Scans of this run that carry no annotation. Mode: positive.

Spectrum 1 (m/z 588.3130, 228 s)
- intense [>40%]: 185.165,199.181,215.139,229.153,243.133,263.137,343.200,345.146,459.153
- moderate [10-40%]: 102.060,216.142,226.153,242.154,245.055,247.124,261.093,274.109,302.107,360.211,378.171,400.158,500.719

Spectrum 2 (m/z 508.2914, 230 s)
- intense [>40%]: 120.079,199.181,229.118,229.154,233.159,243.135,277.117
- moderate [10-40%]: 86.095,118.085,129.104,136.079,185.164,201.126,226.117,230.157,246.142,261.158,272.160,326.214,360.117,383.192,399.724

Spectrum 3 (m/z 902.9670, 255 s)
- intense [>40%]: 357.213
- moderate [10-40%]: 86.094,183.061,263.146,294.146,296.908,331.156,358.214,401.177,430.229,470.293,471.303,485.224,525.267,529.670,655.343,687.946,798.707,837.404,877.426,899.933,902.966

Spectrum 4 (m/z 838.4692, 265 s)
- intense [>40%]: 215.137,624.336,625.343
- moderate [10-40%]: 113.980,120.080,129.103,187.105,216.140,246.046,253.112,314.210,315.201,316.176,362.210,372.166,416.254,477.267,507.257,525.263,580.334,597.348,606.321

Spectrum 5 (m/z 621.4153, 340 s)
- intense [>40%]: 621.416
- moderate [10-40%]: 104.106,109.105,110.073,133.970,158.062,165.920,173.128,202.102,203.179,230.247,279.005,285.050,290.009,320.123,385.226,421.687,427.006,428.244,468.237,495.325,539.997

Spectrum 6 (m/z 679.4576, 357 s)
- intense [>40%]: 679.460
- moderate [10-40%]: 84.046,117.091,257.106,326.212,369.170,476.259,579.333,597.351,617.259,643.314
- faint [<10%]: 142.933,158.090,207.111,220.138,235.168,282.158,299.913,337.226,363.138,657.019,674.375

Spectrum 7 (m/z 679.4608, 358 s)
- intense [>40%]: 679.459
- moderate [10-40%]: 137.079,298.081,352.176
- faint [<10%]: 86.096,110.086,117.093,118.096,120.081,235.172,302.200,324.180,343.026,360.242,377.930,440.470,492.199,517.391,533.039,539.166,567.330,677.428

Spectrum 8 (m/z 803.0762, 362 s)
- intense [>40%]: 413.265
- moderate [10-40%]: 375.222,392.280,414.273,445.196
- faint [<10%]: 140.067,183.150,184.077,269.824,307.112,316.099,338.270,361.136,393.297,409.264,413.320,493.707,560.291,635.401,718.529,726.411,773.903

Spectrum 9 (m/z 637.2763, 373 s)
- intense [>40%]: 311.258
- moderate [10-40%]: 104.105,155.008,229.049,234.978,247.056,312.260,542.237
- faint [<10%]: 64.980,132.100,135.128,211.064,306.945,309.006,406.238,437.193,447.187,490.304,499.680,521.155,622.267,622.838

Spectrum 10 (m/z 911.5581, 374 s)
- intense [>40%]: 437.193
- moderate [10-40%]: 104.107,438.195,864.574
- faint [<10%]: 87.096,105.129,190.050,227.882,231.132,252.888,294.696,320.258,409.132,432.062,468.306,507.245,648.386,673.147,681.160,723.302,738.316,791.097

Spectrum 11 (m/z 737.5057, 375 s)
- intense [>40%]: 737.503
- moderate [10-40%]: 101.070,112.089,129.101,184.126,200.100,252.123,258.143,371.163,382.994,398.935,426.133,437.203,450.227,484.314,496.340,540.311,588.821,591.125,646.151,701.002,734.384

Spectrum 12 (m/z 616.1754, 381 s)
- intense [>40%]: 616.174
- moderate [10-40%]: 104.110,140.074,246.077,288.123,317.174,334.242,340.922,439.777,473.720,557.161,558.160,562.241
- faint [<10%]: 147.124,238.257,435.175,437.188,471.296,501.214,543.160,551.200,613.250

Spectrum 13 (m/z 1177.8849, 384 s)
- intense [>40%]: 357.279,375.290,785.592,786.597
- moderate [10-40%]: 358.281,376.290,393.298,516.316
- faint [<10%]: 178.130,207.117,216.844,281.831,339.265,356.043,357.334,359.276,390.185,391.218,494.327,767.576,787.599,790.883

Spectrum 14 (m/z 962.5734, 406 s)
- intense [>40%]: 454.292
- moderate [10-40%]: 313.273,436.279,455.296,456.293,496.339
- faint [<10%]: 190.037,261.074,282.277,314.274,393.241,437.290,454.351,457.309,497.439,502.443,504.344,506.343,508.326,508.361,518.312,568.344

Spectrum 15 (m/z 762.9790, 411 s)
- intense [>40%]: 104.108,518.321
- moderate [10-40%]: 184.071,459.242,478.326,496.332,497.336,515.299,516.322,519.318,520.318
- faint [<10%]: 222.127,317.149,375.218,380.950,394.055,437.221,511.349,515.340,535.276,541.151,762.986

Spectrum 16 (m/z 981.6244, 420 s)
- intense [>40%]: 544.337,545.341
- moderate [10-40%]: 104.104,480.341,485.267,497.346,502.326,522.351,523.353
- faint [<10%]: 86.093,105.113,165.025,434.913,443.256,482.354,486.271,496.351,504.344,518.327,544.054,545.405,560.304

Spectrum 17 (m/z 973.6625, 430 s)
- intense [>40%]: 510.355
- moderate [10-40%]: 104.106,184.074,245.183,257.096,258.095,298.145,382.317,385.354,464.305,466.307,487.288,492.357,506.354,507.360,508.275,508.378,511.359,522.345,527.330,532.335,805.592

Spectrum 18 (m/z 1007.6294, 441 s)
- intense [>40%]: 341.305,482.324
- moderate [10-40%]: 184.072,215.809,341.355,342.313,343.316,421.271,465.329,466.251,481.305,483.324,483.373,484.334,524.370,526.317,546.426,564.779,570.284,571.282,597.311,1006.036

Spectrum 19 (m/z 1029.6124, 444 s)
- intense [>40%]: 504.307,548.297
- moderate [10-40%]: 341.304,461.272,464.307,482.327,483.329,526.312,546.351,549.300,550.307
- faint [<10%]: 336.291,340.907,413.401,443.249,462.258,465.325,497.407,505.304,524.407,570.271,677.237

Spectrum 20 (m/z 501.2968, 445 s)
- intense [>40%]: 461.263
- moderate [10-40%]: 341.304,443.251
- faint [<10%]: 120.968,146.825,195.005,207.209,290.944,327.284,344.001,354.305,360.230,364.973,381.296,415.258,415.461,426.436,444.256,462.264,473.175,487.306,499.235

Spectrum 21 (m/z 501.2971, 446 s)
- intense [>40%]: 461.263
- moderate [10-40%]: 341.304
- faint [<10%]: 107.025,120.964,120.982,164.002,176.991,210.187,291.134,343.320,363.278,391.191,415.182,443.252,461.188,461.533,462.270,477.216,477.309,487.302,496.260,498.352

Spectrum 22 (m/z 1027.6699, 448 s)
- intense [>40%]: 546.354
- moderate [10-40%]: 104.105,524.370,525.372,547.357
- faint [<10%]: 104.130,105.108,342.304,396.454,443.259,487.280,496.344,503.103,508.911,524.477,526.387,537.827,542.072,546.878,548.297,548.358,548.430

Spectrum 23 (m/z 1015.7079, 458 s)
- intense [>40%]: 550.385,551.390
- moderate [10-40%]: 104.105,466.328,546.350,572.368
- faint [<10%]: 184.074,433.261,455.337,467.324,511.304,532.380,547.354,548.292,551.484,552.399,553.407,553.489,555.170,568.291,597.142,627.310

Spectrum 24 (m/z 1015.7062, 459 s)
- intense [>40%]: 550.390,551.386
- moderate [10-40%]: 104.011,104.110,184.074,282.028,315.763,322.168,467.347,524.371,532.383,546.353,547.351,548.298,550.477,551.472,552.424,719.394,725.399,764.536,798.477,859.432

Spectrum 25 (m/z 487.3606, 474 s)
- intense [>40%]: 487.360
- moderate [10-40%]: 112.998,165.091,298.239
- faint [<10%]: 81.069,132.084,135.110,149.091,169.033,195.123,270.141,282.984,288.900,333.142,333.287,385.176,388.229,421.227,428.207,438.274,453.345,484.288

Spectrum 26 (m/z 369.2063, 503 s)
- intense [>40%]: 324.326
- moderate [10-40%]: 86.099,103.124,106.029,123.119,132.008,137.085,161.131,183.178,184.071,197.057,230.135,231.140,322.895,324.756,325.330,326.323,367.252,369.208
- faint [<10%]: 178.157,268.259,324.390

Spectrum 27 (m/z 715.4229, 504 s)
- intense [>40%]: 369.206
- moderate [10-40%]: 184.073,369.292,370.208,371.152,371.205,575.500
- faint [<10%]: 91.055,111.047,133.091,186.072,223.239,247.245,269.096,356.354,391.189,410.351,419.249,485.193,538.306,709.139,712.361

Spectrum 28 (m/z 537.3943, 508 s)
- intense [>40%]: 537.393
- moderate [10-40%]: 104.105
- faint [<10%]: 132.097,133.089,158.117,160.050,175.142,184.066,206.100,210.077,214.005,240.099,263.059,283.288,317.165,360.132,411.363,446.884,479.245,521.327,535.253,535.302

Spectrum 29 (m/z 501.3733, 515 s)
- intense [>40%]: 501.375
- moderate [10-40%]: 265.265,299.224,446.241,499.341
- faint [<10%]: 124.947,140.071,197.074,209.170,220.126,235.128,235.998,285.235,289.247,310.224,347.742,377.203,397.320,443.256,463.315,484.344,499.371

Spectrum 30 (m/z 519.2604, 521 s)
- intense [>40%]: 519.260
- moderate [10-40%]: 178.029,179.073,185.049,189.070,208.022,222.940,225.965,242.281,242.904,257.138,283.144,307.104,313.277,348.359,373.214,404.281,412.815,419.306,457.324,459.252,459.375

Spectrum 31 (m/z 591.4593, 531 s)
- intense [>40%]: 591.460
- moderate [10-40%]: 93.067,104.112,149.096,180.962,182.124,184.071,264.160,293.207,321.237,322.239,323.249,374.190,425.385,588.623
- faint [<10%]: 135.116,178.120,229.186,318.088,334.137,537.395,580.994

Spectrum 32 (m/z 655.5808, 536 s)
- intense [>40%]: 339.286
- moderate [10-40%]: 337.270,340.293
- faint [<10%]: 67.060,67.921,140.069,189.106,229.286,336.263,337.305,338.278,339.083,339.331,339.943,341.334,343.176,345.153,366.133,399.281,464.331,486.364,487.346

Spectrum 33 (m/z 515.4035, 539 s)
- intense [>40%]: 89.001,101.096,107.068,109.105,120.074,138.055,143.012,149.137,161.022,184.071,228.122,273.195,275.117,308.926,309.181,333.200,401.293,426.095,441.404,465.745,468.439,469.326

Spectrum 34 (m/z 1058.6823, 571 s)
- intense [>40%]: 572.522,573.525
- moderate [10-40%]: 163.059,536.504,555.527,572.601
- faint [<10%]: 145.067,270.330,317.067,395.234,451.425,504.815,537.139,570.495,572.452,573.109,573.861,576.531,634.333,654.070,724.562,829.056

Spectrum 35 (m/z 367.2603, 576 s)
- intense [>40%]: 264.271,324.329
- moderate [10-40%]: 86.094,107.082,109.038,109.098,137.095,152.887,183.180,184.070,186.086,198.136,198.217,206.134,246.951,265.104,271.129,285.218,322.353,325.329,349.325,349.680

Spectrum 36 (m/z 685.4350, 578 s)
- intense [>40%]: 685.435
- moderate [10-40%]: 87.043,173.115,174.942,184.071,184.890,264.263,265.264,282.273,300.295,301.119,337.050,358.293,399.229,457.409,463.303,524.477,577.497,641.585,665.469,667.660,683.435

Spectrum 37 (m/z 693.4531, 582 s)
- intense [>40%]: 693.454
- moderate [10-40%]: 437.220,505.347
- faint [<10%]: 126.054,166.130,184.070,211.096,212.096,218.169,299.175,308.340,311.297,353.264,437.300,438.215,484.380,489.252,506.350,523.464,661.428,691.485,691.567

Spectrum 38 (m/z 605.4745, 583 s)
- intense [>40%]: 605.474
- moderate [10-40%]: 184.077,307.228,308.222,603.411
- faint [<10%]: 52.928,111.079,245.155,281.768,310.175,318.049,321.073,321.239,322.241,323.235,327.844,395.231,423.379,455.952,502.893,589.458,603.536

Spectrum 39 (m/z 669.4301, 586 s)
- intense [>40%]: 669.427
- moderate [10-40%]: 87.043,169.074,175.132,187.132,200.117,203.129,249.720,261.171,288.184,316.703,344.772,373.314,400.202,417.251,418.285,443.139,566.013,577.492,667.290,667.450,667.610

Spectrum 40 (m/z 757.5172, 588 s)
- intense [>40%]: 175.127,184.072,186.127,215.142
- moderate [10-40%]: 95.064,117.093,200.125,293.199,294.747,302.123,304.137,308.315,350.327,481.273,545.664,551.348,578.724,682.336,687.428,754.542,755.154,755.543

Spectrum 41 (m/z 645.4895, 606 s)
- intense [>40%]: 645.490
- moderate [10-40%]: 99.081,133.089,158.960,164.917,183.075,185.885,242.869,252.265,260.274,264.305,303.185,319.167,324.151,350.074,354.978,371.254,393.238,419.237,474.295,585.396,602.384

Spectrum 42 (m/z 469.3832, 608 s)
- intense [>40%]: 469.387
- moderate [10-40%]: 93.071,95.088,107.970,111.112,188.087,195.101,207.097,227.105,241.088,291.089,315.085,349.394,356.125,372.170,425.364,448.435,456.507,467.376
- faint [<10%]: 127.011,235.147,241.221

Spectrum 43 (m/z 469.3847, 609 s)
- intense [>40%]: 469.387
- faint [<10%]: 116.024,117.050,133.089,147.119,200.026,210.045,213.235,228.134,260.832,296.829,336.802,349.301,368.162,377.222,407.196,426.407,431.227,438.852,445.313,446.896,460.189

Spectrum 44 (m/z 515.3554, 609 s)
- intense [>40%]: 513.408
- moderate [10-40%]: 119.954,158.965,172.963,190.903,291.808,300.201,301.194,318.783,337.797,362.243,408.790,411.293,458.174,463.808,469.295,471.386,515.361
- faint [<10%]: 87.974,111.041,115.967,294.771

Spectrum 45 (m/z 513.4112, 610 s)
- intense [>40%]: 513.412
- moderate [10-40%]: 189.013,215.059,469.312
- faint [<10%]: 80.951,133.086,172.960,176.061,184.887,198.035,208.886,221.115,223.150,225.905,283.267,309.818,318.790,337.806,372.166,404.393,466.230,469.367

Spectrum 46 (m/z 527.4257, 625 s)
- intense [>40%]: 527.424
- moderate [10-40%]: 154.064,210.088,524.822,525.838
- faint [<10%]: 95.087,106.082,124.934,158.032,169.030,171.015,176.058,216.922,358.143,359.215,430.298,446.996,468.154,469.346,502.994,525.271,525.337

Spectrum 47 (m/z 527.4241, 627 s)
- intense [>40%]: 527.424
- faint [<10%]: 107.086,143.013,173.062,184.889,185.130,188.092,190.898,197.188,216.928,218.074,251.917,319.066,331.090,346.708,385.065,412.188,478.694,483.411,506.799,524.812,525.291

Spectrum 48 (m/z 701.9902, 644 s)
- intense [>40%]: 115.074,117.093,147.112,157.122,160.045,182.795,184.075,187.129,190.022,206.137,215.167,225.040,264.176,283.107,287.000,293.210,445.284,455.285,488.922,564.496,657.314,698.957

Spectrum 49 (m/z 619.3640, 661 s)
- intense [>40%]: 313.176,619.364
- moderate [10-40%]: 62.919,99.081,137.129,143.108,177.157,192.146,219.159,237.113,256.959,264.265,304.907,326.229,336.163,337.210,422.973,476.943,573.371,584.433,617.346,617.467

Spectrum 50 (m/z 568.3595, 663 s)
- intense [>40%]: 172.079,282.274,310.257,310.308,568.358
- moderate [10-40%]: 96.897,138.090,177.168,181.165,214.086,240.123,267.768,284.289,299.311,311.291,311.315,327.336,333.105,409.324,410.327,436.330,566.481

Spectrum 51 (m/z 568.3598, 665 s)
- intense [>40%]: 172.082,310.255,331.112,409.324,568.361
- moderate [10-40%]: 142.940,160.040,199.084,214.090,229.101,282.279,283.282,299.304,310.308,311.270,311.311,313.104,327.338,332.121,410.330,411.326,437.330

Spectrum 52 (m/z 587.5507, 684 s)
- intense [>40%]: 587.552
- moderate [10-40%]: 80.944,82.944,96.888,132.988,190.907,229.055,257.116,274.910,275.039,304.038,314.205,352.150,363.292,375.154,375.339,411.320,470.366,545.351,565.382,574.412,585.472

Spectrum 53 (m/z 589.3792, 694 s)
- intense [>40%]: 587.546
- moderate [10-40%]: 90.064,125.092,132.999,140.071,148.105,158.961,200.117,218.922,258.012,308.228,322.886,354.882,380.943,384.871,429.265,429.941,471.378,545.359,585.200,586.508,587.451

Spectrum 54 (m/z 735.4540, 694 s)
- intense [>40%]: 735.450
- moderate [10-40%]: 115.074,216.920,242.926,335.206,469.408,481.261,513.208,556.820,567.353,571.299,597.113,599.408,617.503,619.581,625.023,648.548,711.477,718.238,733.620
- faint [<10%]: 258.172,367.778

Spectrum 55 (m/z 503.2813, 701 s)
- intense [>40%]: 503.280
- moderate [10-40%]: 168.077,170.049,185.891,202.025,208.108,247.920,255.104,266.916,306.903,315.183,383.078,400.218,411.285,451.235,457.276,458.276,459.310,501.361,501.412,501.480,501.734

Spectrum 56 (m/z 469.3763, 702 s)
- intense [>40%]: 82.947,104.996,115.958,135.095,174.010,206.891,211.066,230.977,244.871,269.037,287.170,289.078,313.217,355.072,355.176,411.313,451.340,463.439,466.525,467.329,467.406,467.806

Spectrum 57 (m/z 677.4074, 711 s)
- intense [>40%]: 677.409
- moderate [10-40%]: 80.946,216.914,272.177,287.128,311.278,368.166,402.731,460.927,512.963,524.344,549.390
- faint [<10%]: 251.167,266.867,341.208,372.151,399.280,407.075,471.351,531.373,607.395,649.402

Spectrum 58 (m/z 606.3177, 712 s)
- intense [>40%]: 606.317
- moderate [10-40%]: 142.940,174.055,176.065,181.082,181.114,321.205,341.186,378.208,423.260,435.353,525.361,537.426,545.358,553.975,561.341,562.337,565.592,603.401,604.245,604.408,604.460

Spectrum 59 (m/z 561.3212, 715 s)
- intense [>40%]: 559.374,561.319
- moderate [10-40%]: 76.959,148.930,158.960,176.065,197.078,218.917,245.111,255.122,261.072,319.367,334.240,335.152,439.265,457.288,501.317,548.385,548.492,557.800,559.460,559.514

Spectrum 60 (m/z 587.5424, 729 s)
- intense [>40%]: 587.543
- moderate [10-40%]: 133.083,184.887,206.890,216.924,216.975,233.035,237.082,256.025,303.139,312.295,325.145,329.183,337.962,371.169,391.005,397.133,461.327,461.382,474.073,545.913,585.529

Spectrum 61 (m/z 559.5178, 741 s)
- intense [>40%]: 559.520
- moderate [10-40%]: 90.979,176.068,185.889,193.041,203.121,252.876,256.263,267.265,270.113,293.106,305.857,339.138,357.253,425.133,513.335,514.430,516.323,517.044,523.319,557.444,557.480

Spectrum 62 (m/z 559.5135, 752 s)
- intense [>40%]: 226.951,322.981,372.991,382.962,559.519
- moderate [10-40%]: 120.989,135.047,140.048,161.017,162.993,176.067,193.917,226.112,242.857,265.100,312.163,364.109,389.027,455.035,515.316,536.872,557.407

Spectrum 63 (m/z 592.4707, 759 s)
- intense [>40%]: 592.470
- moderate [10-40%]: 202.120,226.958,232.084,247.057,253.877,282.277,288.946,310.310,313.213,343.223,353.175,383.296,420.352,451.310,484.929,556.025,566.404,576.439,576.506,577.437,590.394

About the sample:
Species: Mus musculus
Instrument: maXis
Study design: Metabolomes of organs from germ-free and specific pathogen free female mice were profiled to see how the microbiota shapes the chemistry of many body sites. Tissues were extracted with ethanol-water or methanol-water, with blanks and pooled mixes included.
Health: healthy
Extract: methanol-water (1:1)
Sex: female
Method: extraction methanol-water (1:1); C18 positive ESI
Genotype: specific pathogen free
Data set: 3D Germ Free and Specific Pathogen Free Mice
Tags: mouse
